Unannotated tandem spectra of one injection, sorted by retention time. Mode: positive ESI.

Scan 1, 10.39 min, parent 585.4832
80.914 4
253.086 3
282.264 5
295.210 4
299.295 4
325.206 11
326.210 4
327.219 15
329.236 17
330.237 4
582.463 4
583.272 5
583.469 68
585.484 100

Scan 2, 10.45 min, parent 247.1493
83.027 7
119.943 6
124.059 100
125.063 11
144.940 6
148.062 18
153.957 7
163.943 6
165.088 9

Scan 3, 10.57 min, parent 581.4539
90.944 3
158.939 2
159.098 3
172.995 2
175.126 4
282.264 3
325.203 100
326.205 18
339.218 3
579.347 3
581.456 61

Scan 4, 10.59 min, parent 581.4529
325.203 100
326.206 22
327.210 2
581.453 44

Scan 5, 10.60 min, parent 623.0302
331.943 5
333.938 4
343.212 6
351.949 6
393.965 14
413.969 10
415.965 10
455.984 10
475.989 19
477.984 27
540.003 76
541.008 9
558.018 24
623.032 100

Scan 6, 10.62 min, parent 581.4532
175.125 2
325.203 100
326.207 23
327.207 3
581.453 38

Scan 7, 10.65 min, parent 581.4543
147.094 3
175.124 4
282.266 5
299.296 2
303.222 3
325.203 100
326.205 21
327.210 2
581.456 28

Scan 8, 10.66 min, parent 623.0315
331.945 14
343.215 17
351.951 7
393.965 12
413.970 12
415.963 7
455.982 12
475.987 13
477.987 30
478.986 5
540.004 68
541.007 7
558.014 23
623.032 100

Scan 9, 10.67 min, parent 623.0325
331.944 16
343.216 13
351.950 7
393.961 19
413.969 14
415.966 14
455.982 22
457.977 7
475.989 21
477.986 34
540.003 95
541.005 10
558.012 30
623.032 100

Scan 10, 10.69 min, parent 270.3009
186.201 31
204.042 3
226.240 7
227.235 4
230.119 4
268.248 3
270.301 100

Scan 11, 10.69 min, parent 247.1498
83.027 11
107.028 10
124.059 100
145.936 8
148.061 18
165.087 6
206.131 5

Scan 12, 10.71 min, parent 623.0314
216.905 7
331.945 9
343.217 12
351.948 10
393.961 17
415.968 11
455.982 18
457.979 8
475.988 20
477.986 33
540.003 89
541.010 11
558.015 35
623.031 100

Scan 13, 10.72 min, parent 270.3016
81.034 3
186.200 27
187.204 3
226.240 8
230.122 3
254.226 3
268.245 3
270.301 100

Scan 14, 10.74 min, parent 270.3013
102.099 5
186.199 34
203.047 3
204.041 4
226.232 13
270.301 100

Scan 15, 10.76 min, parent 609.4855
132.959 2
158.940 3
200.932 4
237.098 3
307.188 7
325.202 100
326.206 18
327.210 5
352.381 2
607.523 2
609.485 36

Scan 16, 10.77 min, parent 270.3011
83.050 3
134.977 3
186.200 37
226.236 23
268.250 3
270.301 100

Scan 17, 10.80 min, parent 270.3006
83.054 4
85.067 4
102.097 6
128.116 2
142.133 3
186.201 47
204.039 4
226.235 14
227.241 3
254.234 2
268.248 4
270.300 100

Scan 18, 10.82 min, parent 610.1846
149.020 13
167.033 11
221.067 19
239.077 35
266.983 17
281.040 14
284.996 38
285.997 10
299.048 31
355.059 100
356.062 35
357.059 18
400.976 12
418.989 14

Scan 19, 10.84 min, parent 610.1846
149.020 17
167.032 15
221.066 22
239.079 37
240.080 13
266.984 16
281.037 17
284.996 38
299.049 36
355.060 100
356.060 32
357.058 19
400.976 12
418.989 13

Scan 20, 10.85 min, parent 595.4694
107.057 4
145.077 4
158.940 8
159.092 4
211.125 4
225.144 3
226.934 7
307.191 17
308.196 3
339.219 100
340.222 21
592.668 9
593.676 4
595.471 81

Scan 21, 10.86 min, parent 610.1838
149.020 19
167.032 15
221.066 26
239.078 34
266.985 16
281.037 19
284.996 36
285.996 11
299.049 35
300.050 11
355.060 100
356.061 32
357.057 17
418.989 12

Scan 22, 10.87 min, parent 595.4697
93.037 4
119.058 3
133.074 3
147.092 4
159.093 4
226.934 3
307.191 19
308.198 5
309.207 3
339.219 100
340.223 25
341.228 4
592.669 4
595.471 73

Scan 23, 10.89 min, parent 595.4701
90.943 4
93.037 4
131.058 4
133.075 5
147.091 7
159.093 4
173.109 5
226.934 9
307.190 21
308.191 4
309.207 4
339.219 100
340.223 26
593.673 4

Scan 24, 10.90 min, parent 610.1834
73.011 15
149.020 15
167.033 12
200.931 21
221.066 22
239.078 52
266.983 12
281.036 21
284.996 47
299.048 38
355.060 100
356.061 31
357.058 24
608.670 32

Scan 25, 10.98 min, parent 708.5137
439.198 16
495.263 79
496.269 24
497.270 5
551.327 100
552.330 36
553.331 9
607.390 97
608.396 41
609.399 9
663.454 79
664.459 42
665.461 8
708.514 4

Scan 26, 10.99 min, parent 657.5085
90.945 1
132.960 1
158.939 2
226.933 3
279.102 2
315.175 1
317.198 1
329.234 1
355.050 1
355.189 1
357.187 1
655.339 2
655.535 2
657.507 100

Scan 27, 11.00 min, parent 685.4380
685.438 100

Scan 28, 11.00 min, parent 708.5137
439.199 16
440.202 4
495.263 79
496.266 26
497.271 4
551.327 94
552.331 38
553.338 6
607.391 100
608.394 43
609.398 8
663.455 83
664.458 39
665.464 10

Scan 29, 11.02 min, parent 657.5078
123.015 2
158.940 3
216.904 3
216.992 2
226.935 3
287.109 2
297.162 2
355.178 2
495.263 3
551.319 2
654.972 2
655.530 3
655.592 2
657.508 100

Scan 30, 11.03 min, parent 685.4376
685.438 100

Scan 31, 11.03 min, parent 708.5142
439.199 16
440.203 5
495.263 85
496.266 27
497.268 5
551.327 100
552.331 38
553.334 7
607.391 95
608.395 43
609.399 8
663.455 80
664.458 35
665.461 9

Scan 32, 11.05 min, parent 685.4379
685.438 100

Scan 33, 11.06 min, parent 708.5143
439.198 14
440.205 4
495.262 79
496.266 28
497.268 5
551.327 100
552.331 38
553.335 6
607.391 90
608.394 39
609.400 7
663.455 72
664.459 34
665.456 6

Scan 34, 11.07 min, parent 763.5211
60.007 4
101.040 100
101.084 3
102.044 11
102.097 7
158.942 10
216.903 8
221.060 4
226.934 19
249.092 4
286.972 4
495.264 3
559.515 4
760.614 4

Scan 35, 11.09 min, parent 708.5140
158.940 3
200.934 4
439.199 16
495.263 79
496.268 25
551.328 100
552.332 30
553.342 7
607.393 93
608.395 35
609.401 9
663.457 69
664.458 37
665.462 6

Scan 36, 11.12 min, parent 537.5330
281.281 16
282.265 100
283.270 20
299.294 26
300.299 3
537.534 3

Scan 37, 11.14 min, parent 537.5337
281.281 17
282.266 100
283.269 21
284.274 3
299.292 22
300.297 4
537.529 3

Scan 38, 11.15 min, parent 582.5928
158.940 2
281.281 24
282.266 100
283.270 23
284.278 3
299.293 44
300.296 10
537.532 20
538.537 7

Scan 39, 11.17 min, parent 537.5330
200.933 4
264.254 3
281.281 20
282.265 100
283.269 24
284.279 2
299.293 17
300.306 5
535.331 3
537.532 3

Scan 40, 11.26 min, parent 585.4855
90.946 2
158.940 4
226.934 5
281.279 6
282.265 41
283.268 5
299.295 15
300.295 6
329.237 9
330.239 4
537.532 5
538.535 4
583.470 3
585.484 100

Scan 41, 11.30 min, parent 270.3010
69.033 2
71.051 2
132.959 2
186.200 38
187.203 2
188.208 2
204.045 4
226.236 11
227.236 3
230.120 3
254.239 2
268.248 2
270.301 100

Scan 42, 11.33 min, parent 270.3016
69.034 2
83.051 3
102.097 7
142.135 2
184.187 5
186.201 31
189.093 2
204.045 2
226.234 13
227.238 4
230.121 3
254.233 4
268.248 4
270.302 100

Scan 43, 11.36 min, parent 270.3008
102.098 4
114.095 3
134.976 4
158.165 3
184.183 7
186.200 40
187.202 7
204.041 3
213.095 2
226.235 17
227.239 6
254.234 3
268.249 5
270.302 100

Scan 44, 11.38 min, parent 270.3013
88.042 2
97.071 3
102.097 3
133.957 2
184.183 7
186.201 39
187.205 6
204.042 3
226.234 15
230.136 3
254.233 2
270.301 100

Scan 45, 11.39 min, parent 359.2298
81.034 4
90.943 9
123.053 4
158.939 7
357.195 17
357.246 4
359.230 100

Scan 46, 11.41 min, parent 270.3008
69.034 1
83.051 1
85.069 3
102.097 4
134.977 2
185.188 2
186.200 29
187.201 3
204.041 3
226.235 10
227.239 2
268.248 1
270.300 100

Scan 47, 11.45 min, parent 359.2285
90.944 16
158.940 12
199.129 4
222.958 4
226.932 6
357.189 14
359.231 100

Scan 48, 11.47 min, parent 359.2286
90.944 21
123.053 4
158.941 6
226.930 4
289.150 6
315.190 4
357.193 16
357.245 4
359.229 100

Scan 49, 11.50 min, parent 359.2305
90.944 14
158.939 10
160.996 5
222.964 5
226.935 6
357.191 20
359.230 100

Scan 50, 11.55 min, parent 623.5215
226.932 5
331.942 4
339.215 7
351.951 4
393.966 12
413.972 6
415.967 9
455.983 7
475.987 8
477.988 18
540.003 35
541.008 6
558.016 15
623.521 100

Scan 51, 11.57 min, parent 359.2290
90.944 19
158.941 10
226.936 7
329.199 4
357.150 4
357.196 23
359.231 100

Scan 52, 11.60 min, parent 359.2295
90.943 22
133.070 7
158.940 9
224.007 4
249.093 4
269.294 4
289.086 5
291.146 5
357.191 31
359.228 100

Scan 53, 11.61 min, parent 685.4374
158.942 3
184.867 2
226.932 5
237.100 2
259.114 2
277.093 2
318.987 3
343.215 4
367.166 2
559.511 2
683.436 3
683.553 3
683.635 4
685.437 100

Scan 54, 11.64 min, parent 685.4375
90.946 3
158.941 7
164.991 4
221.120 2
226.932 9
343.205 2
365.154 3
379.026 2
683.374 5
683.528 2
683.628 7
685.439 100

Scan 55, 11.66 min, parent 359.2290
90.944 29
91.022 5
226.935 9
268.281 5
357.195 25
359.229 100

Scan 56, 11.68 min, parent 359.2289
90.944 17
149.070 5
158.940 14
226.930 11
329.191 4
357.193 25
359.229 100

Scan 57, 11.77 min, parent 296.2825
90.944 100
158.940 29
162.970 5
179.046 10
237.093 24
254.268 50
255.117 5
255.267 5
296.281 11

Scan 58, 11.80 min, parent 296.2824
69.033 9
90.944 100
97.069 11
98.074 6
158.940 18
179.049 15
226.934 9
237.091 9
254.131 7
254.270 54
255.275 9
276.183 6
296.281 26

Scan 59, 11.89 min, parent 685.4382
90.947 3
132.959 3
158.940 3
209.032 3
226.933 5
267.109 4
367.164 2
480.996 3
483.220 3
617.515 3
682.565 3
683.349 3
683.614 4
685.439 100

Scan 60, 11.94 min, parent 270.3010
97.068 3
102.095 3
114.099 3
132.963 4
134.977 3
162.076 2
186.200 35
187.203 3
226.235 19
227.239 3
230.127 6
254.231 4
268.248 4
270.301 100

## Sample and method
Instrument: maXis
Extract: dichloromethane-methanol (1:1)
Run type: standard
Method: C18 reverse phase, ESI positive, maXis
Title: Sarcophyton coral samples from Palau
Keywords: coral
Accession: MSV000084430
